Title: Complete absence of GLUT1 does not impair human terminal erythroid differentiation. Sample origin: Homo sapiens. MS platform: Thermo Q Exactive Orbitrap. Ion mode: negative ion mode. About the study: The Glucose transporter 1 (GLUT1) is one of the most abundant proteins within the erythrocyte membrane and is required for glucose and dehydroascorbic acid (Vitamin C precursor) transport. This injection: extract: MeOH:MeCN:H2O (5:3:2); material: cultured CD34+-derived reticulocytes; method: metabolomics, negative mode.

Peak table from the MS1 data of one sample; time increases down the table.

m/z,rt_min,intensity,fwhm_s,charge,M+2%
173.997,1.22,1.4e3,3,-,-
747.137,1.22,1.3e3,8,-,-
298.047,1.22,1.3e3,4,-,-
114.933,1.23,1.2e4,3,-,-
216.017,1.23,2.7e3,7,-,-
377.004,1.23,2.4e3,30,-,-
156.997,1.23,1.6e3,5,-,-
445.085,1.23,1.5e3,5,-,-
143.034,1.23,1.4e3,4,-,-
186.953,1.24,1.9e3,5,-,-
192.911,1.24,1.8e3,6,-,-
214.866,1.24,1.2e3,4,-,-
172.928,1.25,2.2e3,17,-,-
125.023,1.25,2.0e3,5,-,-
597.099,1.25,1.9e3,18,-,-
463.113,1.25,1.9e3,14,-,-
198.970,1.25,1.7e3,10,-,-
667.141,1.26,2.2e3,13,-,-
280.921,1.26,1.3e3,3,-,-
118.925,1.27,5.4e3,11,-,-
108.044,1.27,1.7e3,9,-,-
138.889,1.27,1.3e3,4,-,-
101.059,1.27,3.9e4,7,1,-
164.894,1.27,5.7e3,55,-,-
122.023,1.27,5.7e3,9,-,-
238.870,1.27,3.1e3,30,-,-
281.248,1.27,1.8e3,12,-,-
108.020,1.27,1.6e3,8,-,-
115.002,1.27,1.6e3,5,-,-
93.000,1.27,1.6e3,5,-,-
216.928,1.27,1.1e3,4,-,-
596.122,1.28,3.0e3,49,-,-
284.268,1.28,2.7e3,12,-,-
196.935,1.28,2.6e3,23,-,-
224.032,1.28,2.0e3,6,-,-
238.900,1.28,1.5e3,8,-,-
88.002,1.28,1.3e3,4,-,-
132.981,1.29,8.0e3,14,-,-
140.985,1.29,1.7e3,4,-,-
90.008,1.29,1.7e3,12,-,-
306.077,1.29,1.6e3,5,-,-
118.965,1.30,9.7e3,17,-,-
96.975,1.30,2.1e3,39,-,-
252.925,1.30,1.7e3,7,-,-
239.077,1.31,2.6e3,8,-,-
126.904,1.31,2.6e3,11,-,-
338.930,1.31,2.0e3,3,-,-
342.883,1.31,1.8e3,4,-,-
138.998,1.31,1.6e3,10,-,-
159.893,1.32,1.0e4,49,-,-
118.927,1.32,3.5e3,3,-,-
199.097,1.32,1.8e3,7,-,-
191.107,1.32,1.7e3,23,-,-
152.970,1.32,1.4e3,4,-,-
146.960,1.33,2.8e4,19,-,-
161.893,1.33,6.9e3,44,-,-
178.902,1.33,4.7e3,30,-,-
156.942,1.33,3.5e3,9,-,-
266.941,1.33,2.6e3,24,-,-
244.874,1.33,2.5e3,36,-,-
261.025,1.33,2.0e3,4,-,-
130.050,1.33,1.6e3,5,-,-
153.091,1.33,1.6e3,4,-,-
218.982,1.33,1.5e3,6,-,-
346.056,1.33,1.4e3,6,-,-
144.073,1.33,1.3e3,4,-,-
78.957,1.33,1.6e4,18,-,-
366.844,1.33,1.6e3,3,-,-
186.953,1.33,1.5e3,6,-,-
804.106,1.33,1.4e3,9,-,-
241.181,1.33,1.3e3,6,-,-
198.931,1.33,1.3e3,5,-,-
191.019,1.34,1.9e3,11,-,-
123.979,1.34,1.5e3,6,-,-
156.924,1.34,1.3e3,9,-,-
80.915,1.35,1.1e4,4,-,-
78.917,1.35,7.8e3,6,-,-
177.985,1.35,4.0e3,7,-,-
216.017,1.35,3.0e3,4,-,-
180.957,1.35,2.6e3,32,-,-
228.205,1.35,2.2e3,25,-,-
730.179,1.35,2.1e3,31,-,-
278.184,1.35,1.4e3,6,-,-
522.083,1.36,2.0e3,17,-,-
108.020,1.36,1.4e3,3,-,-
178.858,1.36,1.4e3,3,-,-
206.949,1.36,1.3e3,5,-,-
84.989,1.37,3.7e4,4,-,-
187.097,1.37,1.1e4,7,-,-
132.945,1.37,2.4e3,12,-,-
147.019,1.37,2.3e3,34,-,-
145.049,1.37,1.8e3,16,-,-
98.970,1.37,1.8e3,3,-,-
184.937,1.37,1.6e3,11,-,-
211.999,1.37,1.5e3,3,-,-
112.003,1.37,1.5e3,4,-,-
161.913,1.37,1.3e3,3,-,-
160.892,1.38,1.0e4,56,-,-
186.113,1.38,7.5e3,4,-,-
195.905,1.38,5.5e3,33,-,-
138.026,1.38,4.8e3,11,-,-
220.913,1.38,3.4e3,34,-,-
137.034,1.38,3.1e3,9,-,-
180.859,1.38,2.3e3,21,-,-
153.091,1.38,2.0e3,10,-,-
250.145,1.38,2.0e3,12,-,-
231.022,1.38,1.7e3,5,-,-
97.039,1.38,1.6e3,7,-,-
88.986,1.38,1.5e3,5,-,-
147.027,1.38,1.4e3,3,-,-
164.034,1.38,1.3e3,4,-,-
196.894,1.38,1.2e3,6,-,-
167.070,1.38,1.2e3,5,-,-
97.028,1.39,1.5e3,4,-,-
351.203,1.39,1.4e3,4,-,-
254.961,1.39,1.2e3,6,-,-
74.992,1.39,4.0e3,12,-,-
174.946,1.39,2.3e3,9,-,-
305.197,1.39,1.8e3,20,-,-
242.873,1.39,1.7e3,24,-,-
144.998,1.40,2.0e4,19,-,-
150.888,1.40,1.6e4,4,-,-
114.933,1.40,1.3e4,6,-,-
118.925,1.40,4.9e3,5,-,-
93.033,1.40,4.7e3,5,-,-
152.885,1.40,4.6e3,5,-,-
212.849,1.40,1.7e3,8,-,-
126.055,1.40,1.6e3,5,-,-
156.997,1.40,1.6e3,8,-,-
182.988,1.41,2.1e3,20,-,-
115.050,1.41,1.9e3,7,-,-
108.900,1.41,1.6e3,2,-,-
804.107,1.41,1.1e3,4,-,-
671.100,1.42,2.0e3,6,-,-
108.936,1.42,1.8e3,25,-,-
641.126,1.42,1.4e3,5,-,-
158.943,1.42,1.3e3,4,-,-
84.989,1.43,2.9e4,5,-,-
132.981,1.43,1.2e4,10,-,-
240.946,1.43,2.5e3,5,-,-
236.887,1.43,1.7e3,6,-,-
304.918,1.43,1.6e3,12,-,-
338.930,1.43,1.4e3,6,-,-
250.910,1.43,1.4e3,3,-,-
116.070,1.43,1.4e3,4,-,-
264.926,1.43,1.4e3,9,-,-
269.013,1.43,1.3e3,5,-,-
262.976,1.43,1.2e3,7,-,-
134.972,1.44,8.6e3,34,-,-
108.044,1.44,1.8e3,3,-,-
125.023,1.44,1.6e3,5,-,-
72.968,1.44,1.4e3,4,-,-
237.871,1.45,3.2e3,19,-,-
239.871,1.45,2.2e3,25,-,-
161.012,1.45,1.4e3,11,-,-
214.896,1.45,1.4e3,4,-,-
120.953,1.45,1.6e3,4,-,-
206.949,1.45,1.3e3,7,-,-
596.101,1.46,3.2e3,22,-,-
238.954,1.46,2.8e3,13,-,-
240.064,1.46,2.6e3,6,-,-
263.104,1.46,2.4e3,7,-,-
262.907,1.46,2.1e3,23,-,-
224.032,1.46,1.7e3,7,-,-
91.028,1.46,1.6e3,16,-,-
211.133,1.46,1.5e3,12,-,-
818.158,1.46,1.4e3,4,-,-
286.937,1.46,1.3e3,5,-,-
222.915,1.47,2.7e3,35,-,-
196.868,1.47,2.5e3,22,-,-
238.946,1.47,2.2e3,18,-,-
186.063,1.47,2.2e3,30,-,-
597.099,1.47,2.1e3,20,-,-
141.070,1.47,1.8e3,13,-,-
351.203,1.47,1.8e3,2,-,-
164.943,1.47,1.2e3,3,-,-
142.995,1.47,1.2e3,2,-,-
134.959,1.48,2.8e3,5,-,-
161.035,1.48,2.7e3,23,-,-
305.197,1.48,2.2e3,11,-,-
316.890,1.48,2.0e3,9,-,-
161.979,1.48,1.5e3,4,-,-
152.915,1.48,1.5e3,6,-,-
198.896,1.48,1.4e3,4,-,-
200.889,1.48,1.2e3,3,-,-
193.926,1.48,1.2e3,3,-,-
148.961,1.48,1.1e3,7,-,-
132.981,1.49,1.1e4,7,-,-
156.894,1.49,9.0e3,50,-,-
194.981,1.49,2.4e3,29,-,-
138.889,1.49,2.2e3,13,-,-
387.097,1.49,1.5e3,8,-,-
156.907,1.49,1.3e3,7,-,-
90.970,1.50,1.1e4,24,-,-
137.891,1.50,7.4e3,28,-,-
240.870,1.50,4.2e3,25,-,-
210.958,1.50,2.7e3,14,-,-
108.044,1.50,2.2e3,12,-,-
243.124,1.50,1.9e3,5,-,-
261.025,1.50,1.8e3,8,-,-
192.911,1.50,1.7e3,9,-,-
138.998,1.50,1.6e3,3,-,-
214.939,1.50,1.6e3,8,-,-
74.992,1.50,5.4e3,10,-,-
84.027,1.50,4.2e3,14,-,-
134.023,1.50,2.4e3,14,-,-
168.999,1.50,1.9e3,5,-,-
171.026,1.50,1.4e3,3,-,-
97.028,1.50,1.3e3,6,-,-
138.909,1.51,5.7e3,39,-,-
246.930,1.51,1.8e3,12,-,-
198.953,1.51,1.8e3,11,-,-
163.003,1.51,1.6e3,6,-,-
299.044,1.51,1.1e3,6,-,-
171.011,1.52,1.1e4,6,-,-
208.061,1.52,3.7e3,4,-,-
210.921,1.52,2.9e3,21,-,-
168.910,1.52,2.2e3,22,-,-
172.885,1.52,2.1e3,9,-,-
171.014,1.52,1.5e3,13,-,-
118.004,1.52,1.2e3,4,-,-
132.922,1.53,4.1e3,15,-,-
236.870,1.53,2.0e3,4,-,-
280.957,1.53,1.6e3,5,-,-
218.006,1.53,1.4e3,5,-,-
241.181,1.53,1.3e3,6,-,-
136.890,1.54,4.6e4,28,-,-
144.998,1.54,2.2e4,7,-,-
135.893,1.54,1.8e4,29,-,-
114.933,1.54,1.7e4,11,-,-
132.899,1.54,9.8e3,15,-,-
118.925,1.54,5.7e3,6,-,-
118.898,1.54,5.3e3,6,-,-
120.895,1.54,2.7e3,5,-,-
123.007,1.54,2.6e3,16,-,-
99.018,1.54,2.4e3,36,-,-
156.998,1.54,2.3e3,5,-,-
116.070,1.54,2.1e3,10,-,-
212.986,1.54,2.0e3,24,-,-
111.044,1.54,1.9e3,6,-,-
581.140,1.54,1.9e3,21,-,-
125.023,1.54,1.8e3,6,-,-
223.976,1.54,1.8e3,5,-,-
212.849,1.54,1.7e3,8,-,-
151.889,1.54,1.5e3,5,-,-
157.049,1.54,1.4e3,3,-,-
189.030,1.54,1.3e3,6,-,-
655.160,1.55,3.0e3,12,-,-
155.045,1.55,1.4e3,6,-,-
150.937,1.56,2.3e3,8,-,-
120.953,1.56,1.7e3,10,-,-
241.062,1.56,1.3e3,7,-,-
523.080,1.56,1.3e3,5,-,-
155.001,1.56,3.2e3,28,-,-
96.976,1.56,2.2e3,30,-,-
463.113,1.56,1.8e3,4,-,-
168.951,1.56,1.6e3,6,-,-
183.138,1.56,1.5e3,9,-,-
803.106,1.56,1.5e3,5,-,-
445.085,1.57,2.0e3,6,-,-
112.003,1.57,1.6e3,8,-,-
198.896,1.57,1.2e3,4,-,-
159.014,1.58,1.2e4,30,-,-
208.960,1.58,1.1e4,22,-,-
236.992,1.58,4.4e3,16,-,-
150.946,1.58,4.0e3,36,-,-
180.965,1.58,3.6e3,17,-,-
746.138,1.58,3.5e3,48,-,-
202.025,1.58,3.4e3,11,-,-
211.039,1.58,2.4e3,25,-,-
152.970,1.58,2.3e3,14,-,-
200.969,1.58,2.1e3,9,-,-
252.925,1.58,1.6e3,6,-,-
154.061,1.58,1.5e3,4,-,-
98.970,1.58,1.4e3,4,-,-
160.976,1.59,3.5e4,40,-,-
130.982,1.59,2.8e4,14,-,-
144.998,1.59,2.7e4,6,1,-
118.965,1.59,1.4e4,22,-,-
117.003,1.59,1.0e4,25,-,-
102.987,1.59,9.6e3,14,-,-
86.023,1.59,4.5e3,13,-,-
121.943,1.59,4.0e3,16,-,-
203.022,1.59,3.8e3,16,-,-
203.990,1.59,3.2e3,10,-,-
92.024,1.59,3.0e3,13,-,-
113.034,1.59,3.0e3,13,-,-
96.008,1.59,2.9e3,8,-,-
85.003,1.59,2.5e3,17,-,-
152.915,1.59,2.3e3,5,-,-
262.955,1.59,2.3e3,6,-,-
228.030,1.59,2.2e3,14,-,-
96.921,1.59,2.2e3,11,-,-
178.977,1.59,2.0e3,5,-,-
671.100,1.59,1.9e3,3,-,-
240.945,1.59,1.9e3,5,-,-
224.973,1.59,1.8e3,17,-,-
115.002,1.59,1.7e3,4,-,-
142.995,1.59,1.5e3,4,-,-
126.904,1.59,1.4e3,3,-,-
132.867,1.59,1.2e3,4,-,-
113.071,1.59,1.2e3,5,-,-
95.979,1.60,3.5e3,35,-,-
286.890,1.61,2.0e3,9,-,-
186.953,1.61,1.7e3,11,-,-
147.963,1.61,1.5e3,4,-,-
244.875,1.61,1.4e3,4,-,-
222.871,1.61,1.2e3,3,-,-
729.178,1.62,3.1e3,26,-,-
127.014,1.62,3.1e3,12,-,-
132.943,1.62,2.9e3,5,-,-
242.979,1.62,2.6e3,8,-,-
224.938,1.62,2.5e3,17,-,-
192.958,1.62,2.5e3,18,-,-
230.046,1.62,2.1e3,15,-,-
88.002,1.62,2.0e3,9,-,-
667.141,1.62,2.0e3,15,-,-
118.040,1.62,1.9e3,27,-,-
351.203,1.62,1.8e3,7,-,-
104.983,1.62,1.7e3,4,-,-
200.880,1.62,1.7e3,5,-,-
204.965,1.62,1.3e3,3,-,-
222.976,1.62,9.1e3,35,-,-
174.991,1.63,1.8e4,32,-,-
189.007,1.63,8.3e3,21,-,-
115.050,1.63,2.3e3,11,-,-
108.922,1.63,2.3e3,10,-,-
164.962,1.63,2.3e3,14,-,-
160.015,1.63,2.2e3,20,-,-
223.976,1.63,2.1e3,4,-,-
209.961,1.63,2.0e3,7,-,-
220.965,1.63,1.8e3,8,-,-
288.947,1.63,1.8e3,5,-,-
232.997,1.63,1.8e3,8,-,-
90.008,1.63,1.7e3,6,-,-
150.008,1.63,1.6e3,4,-,-
731.177,1.63,1.1e3,4,-,-
146.960,1.64,4.1e4,27,-,-
201.025,1.64,2.5e4,19,-,-
106.927,1.64,5.4e3,6,-,-
162.954,1.64,3.7e3,8,-,-
228.964,1.64,3.6e3,16,-,-
683.172,1.64,3.1e3,6,-,-
300.953,1.64,2.4e3,5,-,-
262.976,1.64,1.7e3,4,-,-
338.930,1.64,1.6e3,5,-,-
190.975,1.64,1.4e3,3,-,-
234.975,1.65,1.4e4,20,-,-
214.948,1.65,3.3e3,7,-,-
198.970,1.65,2.9e3,6,-,-
144.110,1.65,2.8e3,10,-,-
131.081,1.65,2.3e3,8,-,-
174.997,1.65,2.3e3,9,-,-
269.013,1.65,2.0e3,10,-,-
159.981,1.65,1.8e3,3,-,-
130.086,1.66,2.8e3,6,-,-
130.050,1.66,2.1e3,14,-,-
177.859,1.67,1.9e3,5,-,-
158.977,1.68,7.2e4,14,-,-
202.987,1.68,5.1e4,45,-,-
115.919,1.68,3.8e4,17,-,-
130.982,1.68,3.0e4,11,1,-
217.002,1.68,2.4e4,37,-,-
151.075,1.68,1.3e4,4,-,-
106.040,1.68,1.3e4,4,-,-
109.039,1.68,9.4e3,23,-,-
350.041,1.68,7.3e3,3,-,-
238.912,1.68,6.1e3,7,-,-
168.998,1.68,3.9e3,4,-,-
222.955,1.68,3.9e3,9,-,-
91.920,1.68,2.1e3,8,-,-
187.097,1.68,6.9e4,3,-,-
145.086,1.68,5.3e4,2,-,-
203.128,1.68,3.7e4,3,-,-
155.070,1.68,2.8e4,3,-,-
167.070,1.68,2.7e4,2,-,-
143.070,1.68,2.7e4,4,-,-
372.157,1.68,2.4e4,2,-,-
217.108,1.68,1.5e4,2,-,-
271.070,1.68,1.2e4,2,-,-
165.018,1.68,7.9e3,3,-,-
199.060,1.68,5.4e3,2,-,-
271.118,1.68,5.3e3,5,-,-
259.119,1.68,4.6e3,4,-,-
97.064,1.68,3.3e3,5,-,-
235.973,1.68,3.1e3,13,-,-
184.048,1.68,3.0e3,4,-,-
148.938,1.68,1.8e3,11,-,-
134.060,1.69,6.9e4,2,-,-
486.189,1.69,5.3e4,2,-,-
227.092,1.69,5.2e4,3,-,-
238.072,1.69,4.4e4,2,-,-
178.050,1.69,3.9e4,2,-,-
243.124,1.69,2.5e4,3,-,-
215.092,1.69,2.0e4,3,-,-
153.091,1.69,1.4e4,5,-,-
200.128,1.69,1.3e4,3,-,-
261.134,1.69,1.2e4,2,-,-
181.086,1.69,1.1e4,6,-,-
217.144,1.69,8.3e3,5,-,-
